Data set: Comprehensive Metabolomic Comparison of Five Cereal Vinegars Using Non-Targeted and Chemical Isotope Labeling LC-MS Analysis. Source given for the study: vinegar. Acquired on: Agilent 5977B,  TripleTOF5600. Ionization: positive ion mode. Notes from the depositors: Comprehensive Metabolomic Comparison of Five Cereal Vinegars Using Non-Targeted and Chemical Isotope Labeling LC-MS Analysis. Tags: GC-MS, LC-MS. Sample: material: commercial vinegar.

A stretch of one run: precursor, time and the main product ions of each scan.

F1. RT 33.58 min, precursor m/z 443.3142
385.1768 (7), 443.3169 (100)

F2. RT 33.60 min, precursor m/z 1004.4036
281.1012 (31), 453.1743 (52), 539.2125 (100), 625.2313 (31), 969.3742 (19), 1004.4002 (19)

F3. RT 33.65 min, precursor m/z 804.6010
89.0586 (6), 133.0829 (9), 177.1069 (3), 177.1178 (7), 413.2595 (7), 591.3301 (25), 591.3619 (30), 804.6099 (100)

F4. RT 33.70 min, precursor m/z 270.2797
57.0731 (31), 71.0881 (11), 150.1315 (6), 158.1493 (44), 180.0641 (100), 185.0444 (29), 210.0714 (13), 234.0688 (35)

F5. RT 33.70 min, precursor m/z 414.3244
102.0577 (42), 121.0661 (23), 130.0453 (47), 148.0618 (100), 189.0093 (75), 301.1335 (24), 302.1494 (95), 414.3227 (28)

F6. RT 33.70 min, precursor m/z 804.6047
133.0872 (9), 221.1307 (5), 221.1496 (5), 591.3263 (8), 591.3692 (8), 804.6019 (100)

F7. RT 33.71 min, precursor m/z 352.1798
82.9861 (97), 112.9914 (15), 156.9814 (69), 212.0847 (100), 279.0846 (46), 282.1562 (46), 282.1681 (72)

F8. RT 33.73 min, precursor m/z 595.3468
449.2987 (3), 595.3493 (100)

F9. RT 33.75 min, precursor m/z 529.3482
256.2556 (7), 329.2126 (2), 385.2377 (4), 397.2679 (32), 397.2868 (6), 439.2850 (4), 455.3242 (10), 471.3416 (4), 529.3485 (100)

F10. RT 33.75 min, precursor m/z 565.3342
310.3106 (100)

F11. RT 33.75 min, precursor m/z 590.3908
83.0547 (3), 111.0357 (2), 129.0512 (4), 144.1168 (4), 185.0813 (14), 203.0902 (8), 299.2610 (10), 331.1305 (8), 427.3006 (100), 573.4080 (7)

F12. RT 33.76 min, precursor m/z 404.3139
129.0143 (2), 139.0092 (2), 139.9984 (5), 240.0793 (12), 241.0983 (9), 358.3012 (100), 386.0724 (12)
